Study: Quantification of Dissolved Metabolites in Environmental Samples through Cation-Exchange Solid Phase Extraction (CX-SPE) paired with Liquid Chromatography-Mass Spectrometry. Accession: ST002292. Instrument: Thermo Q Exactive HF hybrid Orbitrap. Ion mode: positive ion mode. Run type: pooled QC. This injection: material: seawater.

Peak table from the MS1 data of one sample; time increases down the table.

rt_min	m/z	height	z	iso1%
9.01	128.071	2.0e4	-	-
9.01	335.158	1.9e4	-	-
9.01	438.179	1.9e4	-	-
9.03	154.134	4.5e4	-	-
9.03	123.081	2.4e4	-	-
9.03	168.066	2.2e4	-	-
9.03	664.099	2.2e4	-	-
9.03	150.113	2.0e4	-	-
9.03	121.029	1.9e4	-	-
9.06	406.203	3.4e4	-	-
9.07	131.126	1.8e4	-	-
9.07	153.066	1.6e4	-	-
9.09	105.045	9.9e4	-	-
9.09	123.044	8.2e4	-	-
9.09	91.055	8.1e4	-	-
9.09	95.050	4.8e4	-	-
9.09	147.044	3.3e4	-	-
9.09	256.177	1.9e4	-	-
9.09	298.176	1.7e4	-	-
9.10	165.055	1.1e5	1	14
9.10	119.049	6.0e4	-	-
9.10	550.709	2.6e4	-	-
9.10	133.063	2.6e4	-	-
9.10	216.067	2.3e4	-	-
9.10	474.646	2.1e4	-	-
9.10	227.175	1.7e4	-	-
9.14	92.071	2.1e4	-	-
9.14	469.704	2.0e4	-	-
9.15	162.076	2.1e4	-	-
9.15	160.108	1.7e4	-	-
9.17	232.062	3.2e4	-	-
9.17	400.888	2.5e4	-	-
9.18	178.123	6.2e4	-	-
9.18	314.018	3.0e4	-	-
9.18	128.107	2.9e4	-	-
9.18	420.121	2.2e4	-	-
9.18	657.256	1.8e4	-	-
9.20	155.082	8.3e4	-	-
9.20	464.993	4.0e4	-	-
9.20	133.063	3.5e4	-	-
9.20	242.223	2.9e4	-	-
9.20	352.047	2.9e4	-	-
9.20	208.133	2.1e4	-	-
9.20	153.102	2.1e4	-	-
9.20	150.113	2.0e4	-	-
9.20	137.071	1.9e4	-	-
9.20	298.176	1.6e4	-	-
9.22	106.053	5.5e4	-	-
9.22	140.959	4.2e4	-	-
9.22	466.991	3.3e4	-	-
9.22	313.996	2.2e4	-	-
9.22	162.113	2.0e4	-	-
9.23	532.103	2.4e4	-	-
9.23	227.139	2.3e4	-	-
9.23	152.071	2.3e4	-	-
9.23	579.688	2.1e4	-	-
9.23	128.071	1.7e4	-	-
9.25	105.045	9.2e4	-	-
9.25	448.194	2.5e4	-	-
9.25	244.118	2.2e4	-	-
9.26	157.170	2.8e4	-	-
9.26	401.248	2.3e4	-	-
9.26	180.044	1.8e4	-	-
9.26	82.053	1.7e4	-	-
9.26	76.076	1.7e4	-	-
9.28	398.579	4.1e4	-	-
9.28	424.104	3.3e4	-	-
9.28	205.090	2.5e4	-	-
9.28	379.172	1.9e4	-	-
9.28	564.080	1.7e4	-	-
9.29	247.177	4.5e4	-	-
9.29	619.041	3.9e4	1	53
9.29	411.947	3.4e4	-	-
9.29	369.102	3.3e4	-	-
9.29	194.048	2.6e4	-	-
9.29	198.185	1.7e4	-	-
9.31	126.092	1.0e5	-	-
9.31	146.081	5.8e4	-	-
9.31	133.064	3.1e4	-	-
9.31	533.102	2.6e4	-	-
9.31	227.079	2.4e4	-	-
9.31	503.625	1.9e4	-	-
9.32	561.082	7.7e4	1	39
9.32	366.051	3.9e4	-	-
9.32	193.002	2.4e4	-	-
9.32	68.050	2.0e4	-	-
9.32	457.536	1.9e4	-	-
9.32	532.721	1.9e4	-	-
9.32	167.093	1.6e4	-	-
9.34	368.601	6.1e4	-	-
9.34	397.580	5.5e4	-	-
9.34	136.022	4.4e4	-	-
9.34	621.038	4.3e4	-	-
9.34	204.123	1.8e4	-	-
9.36	105.045	1.1e5	-	-
9.36	121.102	1.1e5	-	-
9.36	327.158	4.8e4	-	-
9.36	427.557	3.7e4	-	-
9.36	76.103	3.6e4	-	-
9.36	135.044	3.4e4	-	-
9.36	138.907	3.2e4	-	-
9.36	226.108	2.5e4	-	-
9.36	353.988	2.3e4	-	-
9.36	224.100	2.2e4	-	-
9.36	121.029	2.1e4	-	-
9.36	365.968	1.7e4	-	-
9.37	188.035	1.3e5	-	-
9.37	407.953	7.7e4	-	-
9.37	563.080	6.5e4	-	-
9.37	426.559	3.7e4	-	-
9.37	456.537	3.7e4	-	-
9.37	118.111	3.0e4	-	-
9.37	216.095	3.0e4	-	-
9.37	289.176	2.8e4	-	-
9.37	210.018	2.3e4	-	-
9.37	114.055	2.1e4	-	-
9.37	198.149	2.1e4	-	-
9.37	279.159	2.0e4	-	-
9.37	198.112	1.9e4	-	-
9.37	206.103	1.9e4	-	-
9.37	431.148	1.8e4	-	-
9.39	191.054	9.1e4	-	-
9.39	152.046	7.6e4	-	-
9.39	505.120	7.2e4	-	-
9.39	211.297	4.9e4	-	-
9.39	212.898	4.5e4	-	-
9.39	334.203	3.7e4	-	-
9.39	369.599	3.3e4	-	-
9.39	373.095	2.6e4	-	-
9.39	170.027	2.2e4	-	-
9.39	109.102	1.9e4	-	-
9.39	209.154	1.9e4	-	-
9.40	149.027	1.3e5	-	-
9.40	351.991	1.2e5	-	-
9.40	409.950	7.8e4	-	-
9.40	134.081	6.0e4	-	-
9.40	74.024	2.9e4	-	-
9.40	469.906	2.8e4	-	-
9.40	154.087	2.6e4	-	-
9.40	505.221	2.3e4	-	-
9.40	523.870	2.3e4	-	-
9.40	527.864	2.3e4	-	-
9.40	623.035	2.1e4	-	-
9.40	217.107	1.9e4	-	-
9.40	140.904	1.8e4	-	-
9.42	257.153	1.4e5	-	-
9.42	82.946	1.1e5	-	-
9.42	467.909	4.1e4	-	-
9.42	322.055	2.5e4	-	-
9.42	161.096	2.1e4	-	-
9.42	428.556	1.9e4	-	-
9.44	306.081	1.4e5	-	-
9.44	106.053	6.3e4	-	-
9.44	96.922	3.4e4	-	-
9.44	131.163	2.4e4	-	-
9.44	722.016	2.4e4	-	-
9.44	353.207	2.1e4	-	-
9.44	252.138	2.0e4	-	-
9.45	717.060	4.5e4	-	-
9.45	340.047	3.0e4	-	-
9.45	308.010	2.9e4	-	-
9.45	156.984	2.4e4	-	-
9.45	719.058	2.3e4	-	-
9.45	198.011	2.2e4	-	-
9.45	388.072	1.9e4	-	-
9.45	207.124	1.7e4	-	-
9.47	713.068	1.2e5	-	-
9.47	711.070	9.4e4	-	-
9.47	709.074	4.2e4	-	-
9.47	98.985	3.0e4	-	-
9.47	343.006	2.5e4	-	-
9.47	429.198	2.2e4	-	-
9.47	579.277	1.9e4	-	-
9.47	345.003	1.9e4	-	-
9.48	715.064	8.2e4	-	-
9.48	338.050	4.7e4	-	-
9.48	718.022	3.3e4	-	-
9.48	269.035	2.8e4	-	-
9.48	716.025	2.7e4	-	-
9.48	720.019	2.5e4	-	-
9.48	475.705	2.4e4	-	-
9.48	186.076	2.1e4	-	-
9.48	336.053	2.1e4	-	-
9.48	496.221	2.0e4	-	-
9.48	172.097	1.7e4	-	-
9.48	196.865	1.7e4	-	-
9.50	315.158	3.8e4	-	-
9.50	368.042	3.5e4	-	-
9.50	465.912	2.8e4	-	-
9.50	416.215	2.2e4	-	-
9.50	426.001	2.2e4	-	-
9.50	224.092	2.1e4	-	-
9.51	457.112	4.3e4	-	-
9.51	525.868	2.9e4	-	-
9.51	168.066	1.9e4	-	-
9.51	170.118	1.8e4	-	-
9.51	243.150	1.8e4	-	-
9.53	317.171	2.8e4	-	-
9.53	455.538	2.7e4	-	-
9.53	245.124	1.8e4	-	-
9.55	103.087	1.4e5	-	-
9.55	106.053	6.2e4	-	-
9.56	112.062	1.1e5	-	-
9.56	122.060	2.3e4	-	-
9.56	97.065	1.8e4	-	-
9.58	104.107	1.2e5	-	-
9.58	355.935	2.0e4	-	-
9.61	226.122	1.4e5	-	-
9.61	144.077	1.3e5	-	-
9.61	138.055	1.3e5	-	-
9.61	195.088	1.3e5	-	-
9.61	189.114	1.3e5	-	-
9.61	89.035	1.2e5	-	-
9.61	252.144	1.0e5	-	-
9.61	382.130	9.9e4	-	-
9.61	176.139	9.9e4	-	-
9.61	354.099	9.0e4	-	-
9.61	229.119	8.9e4	-	-
9.61	230.140	8.1e4	-	-
9.61	245.115	7.7e4	-	-
9.61	204.088	6.9e4	-	-
9.61	215.103	6.7e4	-	-
9.61	200.103	6.7e4	-	-
9.61	96.081	6.3e4	-	-
9.62	139.123	1.5e5	-	-
9.62	69.045	1.5e5	-	-
9.62	134.071	1.4e5	-	-
9.62	108.056	1.4e5	-	-
9.62	153.102	1.3e5	-	-
9.62	162.103	1.2e5	-	-
9.62	168.069	1.2e5	-	-
9.62	232.119	1.2e5	-	-
9.62	121.076	9.8e4	-	-
9.62	107.061	9.5e4	-	-
9.62	273.146	8.6e4	-	-
9.62	246.135	7.8e4	-	-
9.62	84.045	7.2e4	-	-
9.62	239.150	6.9e4	-	-
9.62	135.067	6.9e4	-	-
9.62	174.087	6.9e4	-	-
9.62	243.135	6.7e4	-	-
9.62	130.061	6.6e4	-	-
9.62	120.056	6.5e4	-	-
9.62	157.134	5.0e4	-	-
9.62	244.119	4.4e4	-	-
9.65	166.086	3.1e4	-	-
9.65	786.164	2.6e4	-	-
9.69	474.145	5.2e4	-	-
9.69	275.104	3.0e4	-	-
9.69	165.066	2.9e4	-	-
9.69	189.020	2.7e4	-	-
9.69	142.639	2.6e4	-	-
9.69	237.076	2.3e4	-	-
9.69	277.199	2.1e4	-	-
9.70	412.390	3.5e4	-	-
9.70	385.197	3.1e4	-	-
9.70	202.138	2.8e4	-	-
9.70	289.176	2.3e4	-	-
9.72	413.988	9.2e4	-	-
9.72	461.139	7.9e4	-	-
9.72	407.050	3.3e4	-	-
9.72	445.383	3.0e4	-	-
9.72	312.276	3.0e4	-	-
9.72	175.108	3.0e4	-	-
9.72	448.163	2.9e4	-	-
9.72	133.063	2.8e4	-	-
9.72	227.175	2.3e4	-	-
9.73	441.271	1.3e5	1	24
9.73	596.217	6.1e4	-	-
9.73	458.025	5.0e4	-	-
9.73	422.184	3.9e4	-	-
9.73	420.120	2.9e4	-	-
9.73	224.100	2.6e4	-	-
9.73	70.041	2.5e4	-	-
9.73	180.102	2.4e4	-	-
9.73	170.118	2.2e4	-	-
9.75	145.986	2.8e4	-	-
9.75	131.126	2.5e4	-	-
9.75	452.119	1.9e4	-	-
9.76	102.128	9.3e4	-	-
9.76	68.050	5.5e4	-	-
9.76	227.651	2.6e4	-	-
9.78	236.081	5.5e4	-	-
9.78	464.993	4.9e4	-	-
9.78	133.099	4.0e4	-	-
9.78	449.338	3.7e4	-	-
9.78	474.646	2.4e4	-	-
9.79	451.115	1.5e5	-	-
9.79	339.621	1.4e5	-	-
9.79	256.059	7.4e4	-	-
9.79	232.062	3.5e4	-	-
9.79	296.053	2.6e4	-	-
9.79	214.127	2.5e4	-	-
9.79	103.956	2.5e4	-	-
9.79	140.057	2.3e4	-	-
9.79	128.071	1.9e4	-	-
9.79	279.159	1.9e4	-	-
9.79	275.277	1.8e4	-	-
9.81	212.033	1.4e5	-	-
9.81	64.017	1.0e5	-	-
9.81	467.147	6.7e4	-	-
9.81	445.667	3.7e4	-	-
9.81	243.084	3.2e4	-	-
9.81	140.034	2.0e4	-	-
9.82	105.045	1.0e5	-	-
9.82	353.936	6.4e4	-	-
9.82	244.080	5.9e4	-	-
9.82	352.047	4.4e4	-	-
9.82	521.217	3.2e4	-	-
9.82	384.221	2.7e4	-	-
9.82	213.160	2.5e4	-	-
9.82	95.086	2.4e4	-	-
9.82	166.086	2.2e4	-	-
9.82	88.022	2.0e4	-	-
9.82	158.096	1.8e4	-	-
9.84	158.154	7.1e4	-	-
9.84	407.111	3.2e4	-	-
9.84	466.991	3.2e4	-	-
9.84	91.095	2.9e4	-	-
9.84	316.188	2.8e4	-	-
9.84	98.985	1.8e4	-	-
9.86	447.159	1.3e5	-	-
9.86	532.721	2.5e4	-	-
9.87	161.038	4.2e4	-	-
9.87	126.078	2.9e4	-	-
9.90	658.247	4.2e4	-	-
9.90	111.017	2.4e4	-	-
9.90	61.042	1.6e4	-	-
9.92	159.113	2.5e4	-	-
9.93	89.035	1.4e5	-	-
9.93	187.144	4.4e4	-	-
9.93	151.062	2.8e4	-	-
9.93	154.050	2.4e4	-	-
9.95	175.108	2.7e4	-	-
9.95	198.149	1.9e4	-	-
9.95	208.170	1.7e4	-	-
9.97	425.177	6.7e4	-	-
9.97	836.148	3.0e4	-	-
9.97	475.143	2.7e4	-	-
9.97	313.143	2.3e4	-	-
9.97	335.158	2.3e4	-	-
9.97	170.118	2.1e4	-	-
9.97	273.146	2.1e4	-	-
9.97	180.102	2.0e4	-	-
9.97	615.261	2.0e4	-	-
9.97	261.121	1.6e4	-	-
9.98	405.200	1.4e5	1	23
9.98	355.935	2.8e4	-	-
9.98	93.034	2.2e4	-	-
9.98	131.163	1.9e4	-	-
10.00	456.027	1.0e5	-	-
10.00	431.014	8.5e4	-	-
10.00	163.110	6.4e4	-	-
10.00	314.018	4.6e4	-	-
10.00	103.039	3.4e4	-	-
10.00	277.199	2.8e4	-	-
10.00	102.034	2.7e4	-	-
10.00	397.974	2.4e4	-	-
10.00	108.081	2.2e4	-	-
10.00	421.173	2.1e4	-	-
10.00	540.231	1.7e4	-	-
10.01	107.050	6.5e4	-	-
10.01	370.963	3.3e4	-	-
10.01	429.198	2.8e4	-	-
10.01	275.104	2.3e4	-	-
10.03	136.047	6.7e4	-	-
10.03	63.027	3.8e4	-	-
10.03	263.112	3.7e4	-	-
10.03	266.173	2.0e4	-	-
10.03	209.154	1.9e4	-	-
10.04	397.398	2.3e4	-	-
10.04	122.060	2.0e4	-	-
10.04	250.178	1.8e4	-	-
10.04	112.040	1.7e4	-	-
10.06	539.227	7.5e4	-	-
10.06	469.705	3.1e4	-	-
10.06	369.101	2.7e4	-	-
10.06	130.134	2.3e4	-	-
10.06	114.055	2.2e4	-	-
10.07	160.133	1.2e5	-	-
10.07	147.115	3.4e4	-	-
10.07	131.126	2.7e4	-	-
10.07	158.129	2.1e4	-	-
10.07	368.601	2.1e4	-	-
10.07	102.075	2.0e4	-	-
10.07	180.113	1.9e4	-	-
10.09	128.057	4.9e4	-	-
10.09	166.086	1.8e4	-	-
10.11	87.045	6.3e4	-	-
10.11	335.158	2.1e4	-	-
10.11	231.043	1.8e4	-	-
10.12	430.023	2.8e4	-	-
10.12	515.988	2.1e4	-	-
10.14	129.066	1.4e5	-	-
10.14	488.177	8.7e4	-	-
10.14	272.134	6.6e4	-	-
10.14	487.079	3.9e4	-	-
10.14	133.061	2.2e4	-	-
10.15	348.134	2.7e4	-	-
10.17	275.991	7.6e4	-	-
